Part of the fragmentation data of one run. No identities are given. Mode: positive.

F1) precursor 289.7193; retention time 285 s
100.111:100 128.106:37 156.101:18 227.175:12 114.090:12 112.086:10 221.092:8 101.114:7 142.086:6 225.171:5 199.180:4 287.146:4 95.059:3

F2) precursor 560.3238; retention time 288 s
280.115:100 236.128:80 299.141:46 192.099:42 186.112:34 212.128:33 174.055:25 460.247:24 326.237:21 258.132:20 100.109:20 170.059:19 258.092:19 228.131:18 112.075:18 116.069:18 277.153:18 307.112:18 104.052:18 206.049:18 460.305:17 557.212:17 198.122:17 302.095:17 199.094:16 306.114:16 111.042:16 117.088:16 215.135:15 477.184:15 201.125:15 253.154:15 175.057:15 100.073:14 135.060:14 171.148:14

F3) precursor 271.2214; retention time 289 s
207.058:100 132.067:86 131.060:61 147.054:51 179.063:49 159.055:44 133.075:38 161.071:34 104.048:31 160.062:30 165.065:26 146.047:22 118.064:21 119.059:20 193.043:18 110.070:18 139.044:12 255.062:11 208.064:11 151.032:11 222.057:10 148.059:10 121.074:10 176.052:10 164.041:9 106.064:9 166.056:8 114.090:8 177.065:8 164.056:8 149.070:8 180.069:7 95.059:7 134.082:6 178.074:6 109.075:6

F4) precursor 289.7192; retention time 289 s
100.111:100 128.106:83 156.101:45 114.090:35 142.086:24 112.086:21 244.213:18 227.176:17 225.171:8 101.114:8 241.191:8 185.164:7 129.109:6 213.160:6 95.059:6 239.186:6 199.180:4 157.105:4 289.723:3 228.179:2 245.216:2 115.094:2 143.089:2

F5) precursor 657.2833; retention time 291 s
653.334:100 657.284:69 187.070:60 654.338:47 651.619:46 159.077:42 187.108:39 651.953:37 651.282:36 258.133:32 288.120:28 187.144:22 595.267:20 595.932:19 234.114:18 595.601:17 401.201:17 270.105:14 280.117:13 653.382:13 655.337:11 289.123:10 302.132:10 645.937:10 383.191:10 215.137:9 652.635:9 188.071:9 652.280:9 185.162:9 652.954:9 201.120:8 561.592:8 653.960:8 141.067:7 378.159:7

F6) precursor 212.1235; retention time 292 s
98.058:100 96.043:95 152.106:93 110.069:73 183.148:41 114.091:35 138.127:34 120.044:31 153.065:31 154.072:30 95.059:29 116.050:22 106.063:21 126.090:21 135.088:21 144.042:20 134.055:17 142.041:16 127.084:15 149.105:15 194.113:15 115.053:14 148.040:14 118.002:14 108.067:13 108.080:13 164.072:13 122.059:13 124.074:13 165.078:13 120.082:12 137.109:12 137.021:12 107.061:12 111.061:12 135.054:12

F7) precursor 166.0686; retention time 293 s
137.023:100 95.059:92 116.048:66 118.064:58 112.086:41 136.038:25 144.044:24 138.027:15 117.055:15 119.067:14 109.028:11 145.047:11 152.081:9 138.102:9 138.066:8 103.054:7 107.011:7 120.082:6 121.074:5 137.067:5 123.002:5 123.070:5 139.026:5 106.063:5 146.060:4 113.089:4 122.071:4 96.063:4 134.956:4 99.010:4 117.071:3 127.037:3 148.075:3 105.067:3 108.019:3 113.068:3

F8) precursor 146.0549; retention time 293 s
118.064:100 117.056:96 103.053:54 116.047:23 119.068:17 131.045:11 105.042:10 143.055:5 115.053:5 104.055:4 107.998:4 128.048:3 121.034:3 133.055:3 134.917:3 144.079:3 144.045:3 146.057:3 96.078:3 110.069:3 112.086:3 118.941:2 130.066:2 143.074:2 99.038:2 110.028:2 102.943:2

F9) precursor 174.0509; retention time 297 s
132.044:100 128.049:58 104.049:48 118.064:44 117.056:25 146.059:20 129.054:19 97.993:17 106.998:13 134.954:11 124.109:9 115.054:7 101.002:6 154.033:6 127.053:6 130.062:6 107.049:5 122.095:4 133.047:4 141.065:4 147.062:4 116.023:4 144.043:4 107.085:4 110.971:4 134.015:4 95.086:4 105.055:4 115.087:4 127.003:4 124.070:4 106.064:4 113.036:4 129.093:4 155.891:4 115.071:4

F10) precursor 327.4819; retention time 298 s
142.086:100 195.062:92 114.090:53 292.237:42 307.115:27 213.159:27 308.216:27 171.150:26 225.171:24 112.086:22 312.230:21 289.725:17 227.175:17 188.070:16 298.215:16 106.996:16 147.058:15 314.221:15 325.241:14 199.144:12 302.210:12 311.139:12 124.024:12 128.106:11 196.064:11 129.102:10 139.084:10 185.163:9 292.209:9 100.110:9 292.738:8 197.059:8 260.084:8 320.214:8 313.231:7 290.223:7

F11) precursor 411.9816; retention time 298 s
408.309:100 409.161:100 411.982:85 407.811:64 398.286:53 408.815:50 129.102:48 292.240:42 234.115:41 410.163:37 337.998:33 329.237:31 264.149:29 338.249:28 215.136:28 392.285:28 269.921:27 227.177:27 134.027:26 343.948:26 406.305:25 132.066:25 128.107:25 366.950:24 400.356:24 369.883:24 404.375:23 188.110:22 409.244:22 276.980:22 152.105:21 296.728:21 275.927:21 404.289:21

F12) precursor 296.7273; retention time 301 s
100.111:100 128.106:38 156.101:19 112.086:10 227.175:9 101.114:7 142.085:5 114.090:5 244.212:4 239.187:3 129.109:3 110.070:3 95.085:2 95.059:2

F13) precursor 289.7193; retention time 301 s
114.090:100 142.085:68 128.106:38 100.111:36 156.101:30 112.086:26 227.175:20 239.186:18 258.229:10 199.180:8 115.094:7 95.059:6 143.088:5 213.159:4 129.109:4 228.179:4 185.165:3 210.150:3 172.133:3 157.105:3 101.113:2 240.188:2

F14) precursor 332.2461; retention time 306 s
142.085:100 114.090:79 326.243:46 112.086:38 213.160:35 225.171:25 185.165:18 220.167:15 196.133:14 227.175:9 327.247:9 143.089:8 255.170:7 95.059:7 276.710:7 150.129:5 332.250:5 115.093:5 214.163:4 226.173:4 277.212:2 113.089:2 100.074:2

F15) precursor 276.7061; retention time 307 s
220.088:100 192.093:34 235.111:17 110.070:17 205.101:15 203.085:13 95.084:11 156.076:9 202.077:7 164.082:6 109.100:6 126.091:5 191.085:5 100.110:5 256.132:5 123.115:4 129.101:4 221.094:4 166.087:4 197.127:4 204.094:4 114.090:4 128.107:4 219.079:4 95.058:3 120.079:3 96.042:3 168.081:3 225.099:3 107.085:3 125.093:3 142.085:3 105.032:3 190.078:3 207.086:3 129.067:2

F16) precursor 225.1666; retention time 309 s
121.027:100 122.031:13 176.071:10 95.084:7 222.077:5 109.099:4 120.043:3 105.068:3 110.069:3 148.077:3 133.075:3 122.083:3 134.955:2 134.058:2 131.048:2

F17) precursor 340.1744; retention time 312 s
114.090:100 142.085:96 112.086:65 128.106:65 156.101:57 213.160:52 100.111:50 326.243:44 225.171:35 185.165:26 210.149:26 227.175:20 95.059:14 269.186:10 150.129:10 283.717:9 241.191:9 143.089:9 327.247:8 340.178:7 115.094:6 214.163:6 129.109:5 226.174:4 157.105:4 113.089:4 100.074:4 101.114:3 186.168:3 211.152:3 284.219:3 196.133:2 199.180:2

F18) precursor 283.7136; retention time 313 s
220.088:100 192.093:30 221.092:19 235.112:17 205.100:16 203.085:15 166.086:8 165.103:6 193.097:6 129.101:6 100.110:6 191.084:5 95.084:5 204.090:4 202.077:4 231.080:4 138.090:3 263.108:3 105.033:3 120.080:3 190.077:3 114.091:3 115.053:3 222.097:2 236.116:2

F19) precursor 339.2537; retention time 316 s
142.085:100 114.090:81 112.086:48 100.111:44 227.175:41 225.171:33 128.106:31 156.101:29 213.159:24 326.243:20 185.164:16 210.148:11 95.059:9 196.133:9 283.717:9 199.180:8 143.089:8 255.170:7 339.257:7 115.093:5 241.191:4 226.173:4 228.178:4 269.186:4 157.137:4 327.247:3 214.163:3 101.114:3 284.219:3 113.089:3 244.212:2 129.110:2 157.105:2 150.129:2

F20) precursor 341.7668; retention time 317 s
142.085:100 114.090:85 100.111:53 112.086:49 340.259:43 227.175:40 128.106:34 225.171:31 156.101:30 213.159:24 326.243:17 185.164:17 210.149:11 95.059:10 196.133:9 255.170:8 283.717:8 199.180:7 143.089:7 339.257:6 115.094:6 241.191:4 157.137:4 226.174:4 228.178:4 101.114:3 327.247:3 269.186:3 244.213:3 129.109:3 214.163:3 113.089:2 284.219:2 157.105:2 338.255:2 150.129:2

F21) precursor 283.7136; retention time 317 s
183.076:100 220.088:52 192.093:18 221.092:11 184.079:11 263.139:9 235.110:8 205.101:8 203.085:7 129.101:6 204.093:4 281.149:3 193.098:3 191.085:3 100.110:2 206.103:2

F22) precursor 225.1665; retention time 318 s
121.028:100 120.080:83 95.058:65 103.052:58 119.072:58 95.085:53 114.090:52 112.086:48 117.056:38 118.065:36 162.057:36 180.063:35 129.100:34 134.955:33 148.112:32 125.069:30 134.057:29 147.040:24 135.089:22 115.054:21 149.104:19 107.049:18 116.051:17 111.042:17 106.063:16 145.927:16 179.114:16 156.050:15 181.095:15 133.071:15 163.124:15 165.071:15 176.134:15 109.067:14 136.091:14 193.957:14

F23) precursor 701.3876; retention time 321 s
701.390:100 339.256:10 697.357:7 258.133:5 699.488:5 698.362:5 533.909:5 534.407:5 133.084:4 280.117:3 236.125:3 282.142:3 339.760:3 443.187:3 485.872:3 112.086:2 340.257:2 541.420:2 225.170:2 326.244:2 563.927:2 227.173:2 482.132:2 699.356:2 241.038:2 281.148:2 533.405:2 697.437:2 139.069:2 156.104:2 129.101:1 445.116:1 563.415:1 147.112:1 313.112:1 311.110:1

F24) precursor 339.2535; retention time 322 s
142.085:100 114.090:79 112.086:50 100.111:42 326.243:33 227.175:30 213.159:30 156.101:27 128.106:25 225.171:19 185.164:18 239.186:12 210.148:11 196.133:10 283.718:9 95.059:9 220.168:8 339.257:8 143.089:7 327.247:6 255.170:6 269.186:5 115.093:5 199.180:5 241.191:4 150.129:4 214.163:4 284.219:4 228.179:3 226.173:3 113.089:3 101.114:3 157.137:3 157.105:2 186.168:2

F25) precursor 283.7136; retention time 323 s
220.088:100 192.093:33 205.101:20 129.101:20 221.091:18 235.112:17 203.086:13 204.090:6 193.098:6 257.198:6 191.085:6 95.085:5 190.079:4 206.104:4 183.076:4 202.077:4 231.079:4 263.106:3 142.041:3 236.117:3 241.042:2 130.085:2 207.115:2 101.106:2 219.080:2 100.111:2

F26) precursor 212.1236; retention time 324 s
154.072:100 98.058:83 197.107:75 114.091:57 96.042:53 138.129:47 133.076:39 144.081:38 135.090:38 155.086:35 95.083:33 153.069:32 135.014:31 152.107:30 117.054:29 95.060:28 155.057:28 103.053:27 105.043:26 97.992:24 164.017:24 163.124:24 191.122:24 106.064:23 128.061:23 182.083:22 126.079:21 147.086:21 123.975:21 139.032:20 120.081:20 183.150:20 207.057:20 192.094:19 111.043:18 129.102:18

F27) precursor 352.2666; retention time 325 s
114.090:100 100.111:61 128.106:51 142.085:39 128.081:20 156.101:20 244.212:18 95.059:16 213.159:11 340.259:10 185.164:9 210.149:8 115.093:7 227.179:5 141.112:5 196.133:4 129.108:4 199.181:4 118.068:3 101.114:3 143.089:3 100.074:3 234.182:3 110.071:3 164.146:2 157.105:2 269.186:2 131.128:2 112.086:2 245.217:2 326.243:2

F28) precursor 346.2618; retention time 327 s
100.111:100 128.106:73 156.101:69 142.086:55 112.086:52 114.090:45 340.259:36 225.171:33 227.175:26 213.159:15 234.183:14 210.149:14 185.165:13 290.725:10 199.180:9 95.059:9 241.191:9 224.164:8 346.265:8 269.186:8 341.262:7 101.114:6 157.105:6 326.244:6 129.109:5 143.089:4 157.137:4 226.173:4 291.227:3 228.178:3 244.212:3 115.093:3 239.187:3 113.089:3 255.170:2 255.206:2

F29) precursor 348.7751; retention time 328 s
100.111:100 128.106:74 156.101:70 142.086:61 112.086:53 114.090:53 340.259:33 225.171:31 227.175:27 213.160:15 210.149:14 234.183:14 185.165:12 199.180:11 95.059:10 241.191:9 290.725:8 224.164:8 269.186:8 346.265:7 326.244:7 101.114:7 341.263:6 129.109:6 157.105:5 143.089:5 157.137:4 239.186:4 226.174:4 244.213:3 115.094:3 255.171:3 228.179:3 113.089:3 291.227:2 346.767:2

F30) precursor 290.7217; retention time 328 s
188.110:100 100.111:18 103.020:18 120.047:17 216.106:16 129.100:12 189.114:10 95.085:10 211.144:7 227.028:7 110.070:6 100.074:6 118.065:6 116.049:6 190.106:5 126.092:5 144.043:5 228.101:5 109.101:5 156.101:5 186.149:4 142.086:4 100.037:4 114.091:4 214.143:4 120.078:4 121.101:4 158.059:4 131.048:3 128.105:3 211.011:3 157.135:3 130.086:3 246.111:3 105.069:3 270.023:3

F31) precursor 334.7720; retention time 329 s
100.111:100 142.086:28 114.090:27 234.183:24 202.191:20 227.175:18 156.101:18 128.106:18 210.149:14 290.725:13 326.243:13 213.160:12 185.165:10 112.086:10 157.137:8 101.114:8 199.181:7 224.164:5 291.227:5 225.171:5 241.190:5 164.146:4 253.043:4 196.133:4 230.026:3 239.187:3 216.207:3 256.098:2 220.167:2 95.059:2 228.179:2 203.195:2 143.089:2

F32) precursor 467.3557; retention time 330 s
142.085:100 114.091:95 100.111:88 156.102:74 128.106:68 227.176:37 354.276:35 112.085:33 348.777:32 346.768:31 225.170:26 210.148:24 346.264:23 199.180:22 357.297:19 185.165:18 213.161:18 347.269:17 291.228:16 340.259:16 341.262:15 467.358:15 157.106:14 224.165:14 241.191:14 101.114:13 134.027:13 326.243:12 144.042:11 143.089:11 228.182:11 133.085:10 95.060:10 115.092:10 222.061:9 110.069:9

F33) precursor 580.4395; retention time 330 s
340.260:100 227.177:63 100.111:49 210.152:47 354.277:44 156.101:42 128.106:36 142.087:35 114.089:35 213.159:23 185.167:21 346.266:21 129.102:20 326.246:19 303.100:18 196.132:18 346.766:18 453.348:17 234.183:16 244.097:16 455.297:16 348.780:16 150.129:15 127.051:14 144.044:14 290.729:14 294.222:14 416.215:14 112.088:14 241.193:14 327.247:14 346.077:14 420.818:14 188.115:13 133.086:13 232.102:13

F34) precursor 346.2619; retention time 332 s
100.111:100 142.086:72 114.090:62 156.101:54 128.106:52 112.086:51 340.259:37 227.175:35 225.171:18 210.149:16 239.186:15 213.160:13 199.180:13 185.165:10 241.191:10 234.183:9 290.725:9 326.244:9 95.059:9 346.265:8 341.262:7 101.114:6 269.186:6 143.089:6 157.105:4 196.133:4 129.109:4 157.137:4 115.094:4 228.179:4 255.170:3 224.164:3 291.227:3 244.213:3 240.189:3 113.089:3

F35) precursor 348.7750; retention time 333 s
100.111:100 142.086:67 114.090:57 156.101:51 128.106:50 112.086:48 340.259:36 227.175:34 210.149:16 239.186:16 225.171:14 213.160:12 199.180:11 185.165:10 95.059:9 241.191:8 326.244:7 290.725:7 234.183:6 269.186:6 346.265:6 341.262:6 101.114:6 143.089:5 157.105:4 157.137:4 129.110:4 115.094:4 228.179:3 196.133:3 255.170:3 244.212:3 240.189:3 224.164:2 113.089:2 291.227:2

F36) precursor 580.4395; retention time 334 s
133.085:100 129.101:99 340.261:85 100.110:66 227.175:59 156.101:54 210.147:51 346.259:46 385.298:46 257.198:45 261.133:38 553.928:38 554.422:36 326.242:31 114.091:31 111.043:27 288.071:27 144.045:26 425.322:26 341.260:25 142.084:24 346.770:24 290.051:22 120.078:22 349.184:22 438.241:22 213.158:21 128.107:19 185.166:19 424.295:19 314.110:19 303.101:19 324.087:19 537.890:19 150.059:18 217.101:18

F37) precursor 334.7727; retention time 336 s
100.111:100 227.176:32 114.090:21 210.149:19 142.086:19 216.207:16 128.106:14 156.101:13 290.725:11 157.137:10 213.160:9 101.114:8 185.164:7 234.183:7 326.244:6 202.192:6 291.227:5 199.180:4 129.102:3 196.133:3 120.080:2 228.178:2

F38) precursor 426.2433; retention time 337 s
133.085:100 412.301:76 129.102:67 156.101:58 100.111:41 406.296:39 124.080:38 102.066:37 402.296:33 365.280:33 405.960:29 364.948:28 128.106:28 407.963:27 177.112:26 397.960:25 418.304:24 142.086:20 340.259:20 144.076:19 412.968:19 401.956:19 257.196:18 354.273:18 395.955:18 114.090:18 147.112:17 409.279:16 385.294:16 227.174:15 369.953:15 396.292:15 155.097:14 424.301:14 408.297:14 413.967:14

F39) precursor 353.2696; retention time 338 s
100.111:100 128.106:61 156.101:56 112.086:30 142.086:23 241.191:21 225.170:20 114.090:19 227.175:13 199.180:11 224.164:8 210.148:7 297.733:6 269.186:6 101.114:6 95.059:5 353.273:5 340.259:4 129.109:4 157.105:4 164.145:4 244.213:4 298.235:2 226.173:2 255.207:2 242.194:2

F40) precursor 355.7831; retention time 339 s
100.111:100 128.106:59 156.101:55 112.086:30 354.275:23 142.085:22 114.090:19 241.191:17 225.170:17 227.175:14 199.180:11 224.164:8 340.259:8 101.114:6 210.149:6 297.733:6 269.186:6 95.059:5 353.273:5 157.105:5 129.109:4 244.213:4 239.186:4 164.145:3 185.165:3 234.183:2 255.206:2

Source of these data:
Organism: Photorhabdus or Xenorhabdus
Acquired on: impact
Preparation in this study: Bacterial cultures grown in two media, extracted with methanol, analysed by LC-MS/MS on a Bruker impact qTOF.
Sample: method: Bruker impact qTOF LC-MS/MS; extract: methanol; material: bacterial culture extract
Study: PhotoXeno Thai screen
Tags: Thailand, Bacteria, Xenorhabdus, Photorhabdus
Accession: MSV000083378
